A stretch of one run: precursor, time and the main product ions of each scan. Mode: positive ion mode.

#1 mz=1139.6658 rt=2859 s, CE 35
peaks:
  - mz: 1010.534
    rel: 4
  - mz: 1053.562
    rel: 3
  - mz: 1081.590
    rel: 100
  - mz: 1082.604
    rel: 2
  - mz: 1111.571
    rel: 3
  - mz: 1121.544
    rel: 42

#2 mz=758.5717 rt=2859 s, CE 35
peaks:
  - mz: 381.273
    rel: 27
  - mz: 420.341
    rel: 16
  - mz: 478.117
    rel: 23
  - mz: 479.272
    rel: 10
  - mz: 496.234
    rel: 7
  - mz: 502.397
    rel: 100
  - mz: 503.282
    rel: 13
  - mz: 504.067
    rel: 16
  - mz: 514.094
    rel: 17
  - mz: 559.530
    rel: 27
  - mz: 617.427
    rel: 12
  - mz: 722.347
    rel: 14

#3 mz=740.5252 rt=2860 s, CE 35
peaks:
  - mz: 599.420
    rel: 100

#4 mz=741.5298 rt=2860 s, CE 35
peaks:
  - mz: 599.467
    rel: 35
  - mz: 600.427
    rel: 100

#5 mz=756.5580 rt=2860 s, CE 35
peaks:
  - mz: 396.091
    rel: 5
  - mz: 434.332
    rel: 4
  - mz: 457.121
    rel: 4
  - mz: 478.492
    rel: 20
  - mz: 496.472
    rel: 10
  - mz: 500.321
    rel: 45
  - mz: 501.132
    rel: 3
  - mz: 502.452
    rel: 5
  - mz: 518.181
    rel: 16
  - mz: 550.167
    rel: 12
  - mz: 563.806
    rel: 3
  - mz: 594.617
    rel: 11
  - mz: 599.364
    rel: 3
  - mz: 615.387
    rel: 100

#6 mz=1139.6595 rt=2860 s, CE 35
peaks:
  - mz: 1010.587
    rel: 4
  - mz: 1053.596
    rel: 3
  - mz: 1081.533
    rel: 100
  - mz: 1082.667
    rel: 3
  - mz: 1111.687
    rel: 3
  - mz: 1121.551
    rel: 38

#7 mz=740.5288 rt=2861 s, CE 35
peaks:
  - mz: 599.428
    rel: 100

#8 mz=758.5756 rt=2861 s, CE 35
peaks:
  - mz: 330.674
    rel: 11
  - mz: 443.209
    rel: 17
  - mz: 478.150
    rel: 53
  - mz: 478.935
    rel: 10
  - mz: 496.204
    rel: 42
  - mz: 502.448
    rel: 100
  - mz: 573.405
    rel: 12
  - mz: 575.247
    rel: 5
  - mz: 617.491
    rel: 13
  - mz: 639.344
    rel: 12
  - mz: 699.773
    rel: 7

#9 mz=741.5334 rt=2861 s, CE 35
peaks:
  - mz: 599.557
    rel: 37
  - mz: 600.477
    rel: 100

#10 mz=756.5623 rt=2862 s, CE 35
peaks:
  - mz: 287.163
    rel: 14
  - mz: 319.056
    rel: 17
  - mz: 389.433
    rel: 12
  - mz: 456.698
    rel: 9
  - mz: 478.097
    rel: 14
  - mz: 478.707
    rel: 11
  - mz: 496.653
    rel: 18
  - mz: 500.477
    rel: 28
  - mz: 518.413
    rel: 11
  - mz: 554.003
    rel: 35
  - mz: 615.337
    rel: 100
  - mz: 615.943
    rel: 9
  - mz: 715.528
    rel: 12
  - mz: 738.488
    rel: 13

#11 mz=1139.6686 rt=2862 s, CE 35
peaks:
  - mz: 1010.413
    rel: 6
  - mz: 1081.542
    rel: 100
  - mz: 1082.593
    rel: 3
  - mz: 1111.460
    rel: 4
  - mz: 1121.569
    rel: 38

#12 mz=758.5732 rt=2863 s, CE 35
peaks:
  - mz: 236.931
    rel: 9
  - mz: 313.283
    rel: 16
  - mz: 399.898
    rel: 5
  - mz: 420.389
    rel: 5
  - mz: 457.450
    rel: 4
  - mz: 477.993
    rel: 10
  - mz: 490.980
    rel: 14
  - mz: 496.587
    rel: 100
  - mz: 502.402
    rel: 57
  - mz: 573.558
    rel: 11
  - mz: 575.622
    rel: 5
  - mz: 616.355
    rel: 4
  - mz: 617.348
    rel: 28
  - mz: 741.230
    rel: 24

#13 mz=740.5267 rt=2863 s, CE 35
peaks:
  - mz: 599.449
    rel: 100

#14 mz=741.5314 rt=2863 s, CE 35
peaks:
  - mz: 599.586
    rel: 18
  - mz: 600.426
    rel: 100

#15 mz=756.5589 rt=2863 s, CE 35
peaks:
  - mz: 419.397
    rel: 6
  - mz: 478.399
    rel: 30
  - mz: 479.552
    rel: 7
  - mz: 496.334
    rel: 46
  - mz: 500.295
    rel: 43
  - mz: 502.341
    rel: 14
  - mz: 601.712
    rel: 7
  - mz: 615.487
    rel: 100
  - mz: 691.455
    rel: 11
  - mz: 710.645
    rel: 6
  - mz: 719.808
    rel: 11
  - mz: 733.927
    rel: 14
  - mz: 738.606
    rel: 23
  - mz: 740.490
    rel: 24

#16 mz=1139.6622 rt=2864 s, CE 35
peaks:
  - mz: 1010.489
    rel: 4
  - mz: 1053.519
    rel: 3
  - mz: 1081.559
    rel: 100
  - mz: 1082.650
    rel: 4
  - mz: 1111.640
    rel: 3
  - mz: 1121.526
    rel: 39

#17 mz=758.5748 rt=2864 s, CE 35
peaks:
  - mz: 319.303
    rel: 3
  - mz: 366.400
    rel: 5
  - mz: 476.174
    rel: 8
  - mz: 478.569
    rel: 23
  - mz: 479.528
    rel: 4
  - mz: 482.146
    rel: 2
  - mz: 496.390
    rel: 69
  - mz: 502.251
    rel: 100
  - mz: 553.845
    rel: 25
  - mz: 573.222
    rel: 12
  - mz: 660.786
    rel: 3
  - mz: 740.358
    rel: 12

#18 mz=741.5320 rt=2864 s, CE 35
peaks:
  - mz: 599.422
    rel: 17
  - mz: 600.495
    rel: 100

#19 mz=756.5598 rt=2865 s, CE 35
peaks:
  - mz: 313.065
    rel: 21
  - mz: 315.233
    rel: 17
  - mz: 478.481
    rel: 48
  - mz: 496.310
    rel: 93
  - mz: 499.905
    rel: 40
  - mz: 500.675
    rel: 41
  - mz: 553.457
    rel: 39
  - mz: 554.313
    rel: 33
  - mz: 591.159
    rel: 29
  - mz: 615.674
    rel: 100
  - mz: 640.143
    rel: 28
  - mz: 697.286
    rel: 32
  - mz: 738.492
    rel: 21
  - mz: 740.745
    rel: 17

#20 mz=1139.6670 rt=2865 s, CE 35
peaks:
  - mz: 1010.474
    rel: 4
  - mz: 1053.567
    rel: 3
  - mz: 1081.563
    rel: 100
  - mz: 1082.594
    rel: 4
  - mz: 1111.526
    rel: 3
  - mz: 1121.570
    rel: 40

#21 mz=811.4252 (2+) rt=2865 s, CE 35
peaks:
  - mz: 666.237
    rel: 10
  - mz: 667.031
    rel: 5
  - mz: 680.371
    rel: 50
  - mz: 722.977
    rel: 12
  - mz: 728.137
    rel: 5
  - mz: 736.931
    rel: 100
  - mz: 737.926
    rel: 5
  - mz: 788.452
    rel: 19
  - mz: 793.601
    rel: 8
  - mz: 1065.453
    rel: 5
  - mz: 1164.617
    rel: 9
  - mz: 1165.526
    rel: 14
  - mz: 1166.515
    rel: 4
  - mz: 1222.583
    rel: 8

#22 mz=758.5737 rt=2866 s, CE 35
peaks:
  - mz: 478.452
    rel: 100
  - mz: 479.525
    rel: 11
  - mz: 496.199
    rel: 52
  - mz: 501.581
    rel: 21
  - mz: 502.536
    rel: 44
  - mz: 504.480
    rel: 3
  - mz: 553.480
    rel: 34
  - mz: 573.577
    rel: 21
  - mz: 575.545
    rel: 9
  - mz: 617.225
    rel: 18
  - mz: 667.090
    rel: 11
  - mz: 669.605
    rel: 8
  - mz: 707.052
    rel: 9

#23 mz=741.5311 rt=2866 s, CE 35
peaks:
  - mz: 600.328
    rel: 100

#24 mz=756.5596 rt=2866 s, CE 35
peaks:
  - mz: 369.409
    rel: 19
  - mz: 478.456
    rel: 38
  - mz: 496.400
    rel: 40
  - mz: 500.198
    rel: 100
  - mz: 502.442
    rel: 19
  - mz: 503.539
    rel: 26
  - mz: 553.990
    rel: 28
  - mz: 573.422
    rel: 7
  - mz: 615.464
    rel: 89
  - mz: 685.485
    rel: 10
  - mz: 737.901
    rel: 26
  - mz: 738.742
    rel: 20
  - mz: 740.027
    rel: 12
  - mz: 740.859
    rel: 22

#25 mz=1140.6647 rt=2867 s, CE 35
peaks:
  - mz: 1011.488
    rel: 4
  - mz: 1054.539
    rel: 3
  - mz: 1081.675
    rel: 30
  - mz: 1082.587
    rel: 100
  - mz: 1083.545
    rel: 3
  - mz: 1112.529
    rel: 3
  - mz: 1121.766
    rel: 10
  - mz: 1122.578
    rel: 40

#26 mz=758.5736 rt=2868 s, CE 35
peaks:
  - mz: 320.996
    rel: 7
  - mz: 345.850
    rel: 10
  - mz: 379.447
    rel: 10
  - mz: 478.331
    rel: 30
  - mz: 479.203
    rel: 9
  - mz: 496.496
    rel: 22
  - mz: 502.496
    rel: 100
  - mz: 520.232
    rel: 30
  - mz: 573.453
    rel: 41
  - mz: 575.585
    rel: 7
  - mz: 589.446
    rel: 11
  - mz: 617.727
    rel: 14
  - mz: 629.683
    rel: 13
  - mz: 740.628
    rel: 39

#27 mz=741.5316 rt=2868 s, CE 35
peaks:
  - mz: 599.617
    rel: 17
  - mz: 600.422
    rel: 100

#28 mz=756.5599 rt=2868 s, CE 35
peaks:
  - mz: 255.029
    rel: 23
  - mz: 457.888
    rel: 18
  - mz: 476.386
    rel: 23
  - mz: 478.530
    rel: 61
  - mz: 496.387
    rel: 50
  - mz: 500.251
    rel: 58
  - mz: 520.459
    rel: 17
  - mz: 559.470
    rel: 30
  - mz: 573.424
    rel: 33
  - mz: 599.376
    rel: 38
  - mz: 615.386
    rel: 100
  - mz: 616.656
    rel: 25
  - mz: 721.323
    rel: 15
  - mz: 734.320
    rel: 38

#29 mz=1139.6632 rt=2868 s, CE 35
peaks:
  - mz: 1010.537
    rel: 4
  - mz: 1053.613
    rel: 3
  - mz: 1081.521
    rel: 100
  - mz: 1082.635
    rel: 4
  - mz: 1111.572
    rel: 2
  - mz: 1121.604
    rel: 38

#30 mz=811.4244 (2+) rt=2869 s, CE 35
peaks:
  - mz: 666.223
    rel: 13
  - mz: 680.218
    rel: 54
  - mz: 680.986
    rel: 15
  - mz: 722.817
    rel: 13
  - mz: 728.043
    rel: 9
  - mz: 736.718
    rel: 100
  - mz: 737.481
    rel: 32
  - mz: 788.465
    rel: 26
  - mz: 1065.514
    rel: 7
  - mz: 1066.485
    rel: 7
  - mz: 1164.649
    rel: 13
  - mz: 1165.555
    rel: 17
  - mz: 1166.545
    rel: 6
  - mz: 1222.515
    rel: 9

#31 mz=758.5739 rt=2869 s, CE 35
peaks:
  - mz: 443.689
    rel: 24
  - mz: 477.922
    rel: 38
  - mz: 478.522
    rel: 79
  - mz: 496.135
    rel: 71
  - mz: 497.058
    rel: 36
  - mz: 501.588
    rel: 89
  - mz: 502.348
    rel: 100
  - mz: 503.386
    rel: 45
  - mz: 553.809
    rel: 62
  - mz: 573.394
    rel: 20
  - mz: 600.459
    rel: 20
  - mz: 687.333
    rel: 26
  - mz: 736.027
    rel: 52
  - mz: 740.665
    rel: 24

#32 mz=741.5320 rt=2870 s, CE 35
peaks:
  - mz: 599.587
    rel: 17
  - mz: 600.427
    rel: 100

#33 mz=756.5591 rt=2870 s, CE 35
peaks:
  - mz: 417.475
    rel: 27
  - mz: 478.377
    rel: 18
  - mz: 496.190
    rel: 65
  - mz: 499.332
    rel: 14
  - mz: 500.393
    rel: 67
  - mz: 553.920
    rel: 25
  - mz: 573.591
    rel: 11
  - mz: 615.339
    rel: 100
  - mz: 627.994
    rel: 20
  - mz: 652.318
    rel: 12
  - mz: 695.706
    rel: 13
  - mz: 720.129
    rel: 10
  - mz: 738.597
    rel: 24
  - mz: 740.524
    rel: 33

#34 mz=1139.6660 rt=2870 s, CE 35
peaks:
  - mz: 1010.456
    rel: 5
  - mz: 1053.586
    rel: 3
  - mz: 1081.511
    rel: 100
  - mz: 1082.642
    rel: 3
  - mz: 1111.601
    rel: 3
  - mz: 1121.601
    rel: 38

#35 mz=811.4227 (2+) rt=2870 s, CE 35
peaks:
  - mz: 666.248
    rel: 11
  - mz: 680.240
    rel: 52
  - mz: 680.957
    rel: 14
  - mz: 722.810
    rel: 15
  - mz: 736.793
    rel: 100
  - mz: 737.464
    rel: 34
  - mz: 788.318
    rel: 20
  - mz: 789.136
    rel: 8
  - mz: 793.625
    rel: 9
  - mz: 1066.518
    rel: 8
  - mz: 1164.484
    rel: 10
  - mz: 1165.467
    rel: 19
  - mz: 1166.485
    rel: 7
  - mz: 1222.528
    rel: 6

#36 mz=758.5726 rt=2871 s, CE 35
peaks:
  - mz: 478.970
    rel: 6
  - mz: 496.368
    rel: 54
  - mz: 502.470
    rel: 100
  - mz: 519.944
    rel: 19
  - mz: 573.516
    rel: 15
  - mz: 575.060
    rel: 4
  - mz: 575.819
    rel: 7
  - mz: 577.726
    rel: 2
  - mz: 586.182
    rel: 4
  - mz: 603.560
    rel: 8
  - mz: 617.254
    rel: 7
  - mz: 631.044
    rel: 13

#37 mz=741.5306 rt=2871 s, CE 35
peaks:
  - mz: 599.538
    rel: 24
  - mz: 600.428
    rel: 100

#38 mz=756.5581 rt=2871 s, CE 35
peaks:
  - mz: 378.456
    rel: 18
  - mz: 397.485
    rel: 25
  - mz: 478.427
    rel: 67
  - mz: 496.385
    rel: 50
  - mz: 500.254
    rel: 74
  - mz: 553.214
    rel: 42
  - mz: 601.449
    rel: 31
  - mz: 614.888
    rel: 62
  - mz: 615.580
    rel: 100
  - mz: 627.848
    rel: 57
  - mz: 645.199
    rel: 53
  - mz: 738.391
    rel: 25
  - mz: 740.554
    rel: 20
  - mz: 741.284
    rel: 35

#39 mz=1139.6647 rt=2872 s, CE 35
peaks:
  - mz: 1010.475
    rel: 5
  - mz: 1053.603
    rel: 3
  - mz: 1081.604
    rel: 100
  - mz: 1082.600
    rel: 3
  - mz: 1111.538
    rel: 3
  - mz: 1121.561
    rel: 40

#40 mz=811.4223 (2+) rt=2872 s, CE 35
peaks:
  - mz: 666.273
    rel: 15
  - mz: 680.415
    rel: 68
  - mz: 681.437
    rel: 5
  - mz: 722.974
    rel: 16
  - mz: 728.161
    rel: 6
  - mz: 736.839
    rel: 100
  - mz: 737.562
    rel: 31
  - mz: 788.446
    rel: 19
  - mz: 793.610
    rel: 8
  - mz: 1066.482
    rel: 10
  - mz: 1164.562
    rel: 8
  - mz: 1165.531
    rel: 21
  - mz: 1166.560
    rel: 8
  - mz: 1222.534
    rel: 8

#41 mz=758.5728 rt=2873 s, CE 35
peaks:
  - mz: 280.935
    rel: 16
  - mz: 478.497
    rel: 34
  - mz: 479.285
    rel: 5
  - mz: 495.726
    rel: 7
  - mz: 496.453
    rel: 100
  - mz: 502.357
    rel: 79
  - mz: 520.251
    rel: 17
  - mz: 561.215
    rel: 11
  - mz: 573.353
    rel: 14
  - mz: 575.573
    rel: 20
  - mz: 679.913
    rel: 3
  - mz: 716.525
    rel: 5

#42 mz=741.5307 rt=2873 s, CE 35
peaks:
  - mz: 599.570
    rel: 13
  - mz: 600.440
    rel: 100

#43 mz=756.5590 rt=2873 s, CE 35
peaks:
  - mz: 384.355
    rel: 10
  - mz: 475.304
    rel: 9
  - mz: 476.898
    rel: 15
  - mz: 496.409
    rel: 43
  - mz: 500.446
    rel: 64
  - mz: 562.548
    rel: 9
  - mz: 573.062
    rel: 12
  - mz: 594.173
    rel: 19
  - mz: 600.524
    rel: 8
  - mz: 615.434
    rel: 100
  - mz: 658.469
    rel: 12
  - mz: 713.807
    rel: 13
  - mz: 740.355
    rel: 22
  - mz: 741.171
    rel: 23

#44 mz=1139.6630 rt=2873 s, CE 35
peaks:
  - mz: 1010.566
    rel: 5
  - mz: 1053.532
    rel: 2
  - mz: 1081.577
    rel: 100
  - mz: 1082.476
    rel: 4
  - mz: 1111.701
    rel: 3
  - mz: 1121.575
    rel: 40

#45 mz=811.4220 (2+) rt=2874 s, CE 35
peaks:
  - mz: 666.479
    rel: 10
  - mz: 680.386
    rel: 59
  - mz: 722.837
    rel: 16
  - mz: 728.169
    rel: 8
  - mz: 736.799
    rel: 100
  - mz: 737.464
    rel: 31
  - mz: 788.456
    rel: 20
  - mz: 793.671
    rel: 12
  - mz: 1065.498
    rel: 6
  - mz: 1066.464
    rel: 8
  - mz: 1164.537
    rel: 10
  - mz: 1165.507
    rel: 20
  - mz: 1166.565
    rel: 6
  - mz: 1222.632
    rel: 9

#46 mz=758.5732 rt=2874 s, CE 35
peaks:
  - mz: 259.129
    rel: 11
  - mz: 337.202
    rel: 7
  - mz: 443.357
    rel: 8
  - mz: 478.338
    rel: 75
  - mz: 496.237
    rel: 100
  - mz: 502.276
    rel: 79
  - mz: 520.402
    rel: 23
  - mz: 573.895
    rel: 12
  - mz: 575.509
    rel: 12
  - mz: 615.297
    rel: 19
  - mz: 617.403
    rel: 21
  - mz: 629.461
    rel: 27
  - mz: 729.158
    rel: 9
  - mz: 742.618
    rel: 9

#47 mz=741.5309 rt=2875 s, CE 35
peaks:
  - mz: 599.398
    rel: 23
  - mz: 600.395
    rel: 100

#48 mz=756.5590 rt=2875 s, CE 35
peaks:
  - mz: 434.525
    rel: 12
  - mz: 478.404
    rel: 31
  - mz: 488.438
    rel: 20
  - mz: 494.397
    rel: 10
  - mz: 496.441
    rel: 45
  - mz: 500.438
    rel: 27
  - mz: 594.539
    rel: 10
  - mz: 599.124
    rel: 12
  - mz: 615.271
    rel: 100
  - mz: 658.667
    rel: 17
  - mz: 681.358
    rel: 12
  - mz: 733.284
    rel: 12
  - mz: 738.558
    rel: 11
  - mz: 740.569
    rel: 24

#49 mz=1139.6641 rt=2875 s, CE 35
peaks:
  - mz: 1010.538
    rel: 4
  - mz: 1053.544
    rel: 3
  - mz: 1081.513
    rel: 100
  - mz: 1082.526
    rel: 3
  - mz: 1111.629
    rel: 3
  - mz: 1121.556
    rel: 39

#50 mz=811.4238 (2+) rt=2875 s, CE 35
peaks:
  - mz: 666.241
    rel: 12
  - mz: 666.880
    rel: 4
  - mz: 679.751
    rel: 6
  - mz: 680.494
    rel: 42
  - mz: 723.045
    rel: 10
  - mz: 727.723
    rel: 4
  - mz: 736.930
    rel: 100
  - mz: 737.960
    rel: 5
  - mz: 788.502
    rel: 21
  - mz: 793.660
    rel: 9
  - mz: 1066.490
    rel: 6
  - mz: 1164.567
    rel: 8
  - mz: 1165.503
    rel: 16
  - mz: 1222.600
    rel: 5

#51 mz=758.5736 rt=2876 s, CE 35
peaks:
  - mz: 331.264
    rel: 13
  - mz: 436.732
    rel: 11
  - mz: 443.411
    rel: 2
  - mz: 478.449
    rel: 100
  - mz: 496.412
    rel: 65
  - mz: 502.549
    rel: 70
  - mz: 503.209
    rel: 8
  - mz: 504.589
    rel: 13
  - mz: 573.626
    rel: 19
  - mz: 600.715
    rel: 5
  - mz: 617.294
    rel: 3
  - mz: 619.166
    rel: 12
  - mz: 741.520
    rel: 12

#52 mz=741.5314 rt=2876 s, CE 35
peaks:
  - mz: 599.477
    rel: 12
  - mz: 600.411
    rel: 100

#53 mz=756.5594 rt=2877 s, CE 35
peaks:
  - mz: 311.281
    rel: 11
  - mz: 335.348
    rel: 13
  - mz: 339.374
    rel: 5
  - mz: 357.403
    rel: 8
  - mz: 363.279
    rel: 8
  - mz: 496.415
    rel: 40
  - mz: 500.526
    rel: 27
  - mz: 593.317
    rel: 8
  - mz: 615.300
    rel: 100
  - mz: 616.985
    rel: 5
  - mz: 628.136
    rel: 11
  - mz: 711.058
    rel: 7
  - mz: 735.732
    rel: 6
  - mz: 740.840
    rel: 12

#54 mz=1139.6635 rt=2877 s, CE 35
peaks:
  - mz: 1010.447
    rel: 4
  - mz: 1053.641
    rel: 3
  - mz: 1081.511
    rel: 100
  - mz: 1082.636
    rel: 4
  - mz: 1111.601
    rel: 3
  - mz: 1121.521
    rel: 37

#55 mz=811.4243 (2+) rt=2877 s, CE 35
peaks:
  - mz: 666.205
    rel: 15
  - mz: 680.224
    rel: 38
  - mz: 680.953
    rel: 17
  - mz: 722.813
    rel: 8
  - mz: 723.499
    rel: 6
  - mz: 728.173
    rel: 8
  - mz: 736.958
    rel: 100
  - mz: 788.292
    rel: 11
  - mz: 793.581
    rel: 7
  - mz: 1066.454
    rel: 8
  - mz: 1164.467
    rel: 6
  - mz: 1165.534
    rel: 17
  - mz: 1166.582
    rel: 5
  - mz: 1222.456
    rel: 5

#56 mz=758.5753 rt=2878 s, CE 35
peaks:
  - mz: 307.367
    rel: 14
  - mz: 340.948
    rel: 7
  - mz: 437.207
    rel: 36
  - mz: 478.418
    rel: 97
  - mz: 481.504
    rel: 9
  - mz: 496.391
    rel: 16
  - mz: 501.061
    rel: 18
  - mz: 502.435
    rel: 100
  - mz: 599.393
    rel: 18
  - mz: 736.991
    rel: 58
  - mz: 740.660
    rel: 36
  - mz: 742.041
    rel: 21

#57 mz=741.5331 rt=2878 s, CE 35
peaks:
  - mz: 599.574
    rel: 39
  - mz: 600.470
    rel: 100

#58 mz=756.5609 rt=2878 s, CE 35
peaks:
  - mz: 277.151
    rel: 14
  - mz: 317.804
    rel: 8
  - mz: 402.444
    rel: 10
  - mz: 419.254
    rel: 9
  - mz: 430.244
    rel: 7
  - mz: 478.261
    rel: 13
  - mz: 496.246
    rel: 48
  - mz: 500.198
    rel: 46
  - mz: 501.326
    rel: 10
  - mz: 544.510
    rel: 8
  - mz: 613.978
    rel: 9
  - mz: 615.420
    rel: 100
  - mz: 720.706
    rel: 8
  - mz: 740.820
    rel: 10

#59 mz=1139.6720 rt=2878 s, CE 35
peaks:
  - mz: 1010.613
    rel: 4
  - mz: 1053.570
    rel: 3
  - mz: 1081.560
    rel: 100
  - mz: 1082.574
    rel: 3
  - mz: 1111.605
    rel: 3
  - mz: 1121.563
    rel: 39

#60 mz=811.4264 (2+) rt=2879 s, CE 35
peaks:
  - mz: 666.328
    rel: 11
  - mz: 680.255
    rel: 39
  - mz: 680.964
    rel: 15
  - mz: 722.967
    rel: 12
  - mz: 736.899
    rel: 100
  - mz: 737.893
    rel: 4
  - mz: 788.285
    rel: 14
  - mz: 788.920
    rel: 4
  - mz: 793.609
    rel: 11
  - mz: 1066.327
    rel: 6
  - mz: 1164.496
    rel: 6
  - mz: 1165.517
    rel: 15
  - mz: 1166.536
    rel: 4
  - mz: 1222.619
    rel: 7

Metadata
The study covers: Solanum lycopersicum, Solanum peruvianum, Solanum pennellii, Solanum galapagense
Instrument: LTQ-FT (Thermo Fisher Scientific)
Run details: tissue: fruit; cultivar: Furikoma; organism: Solanum lycopersicum
Data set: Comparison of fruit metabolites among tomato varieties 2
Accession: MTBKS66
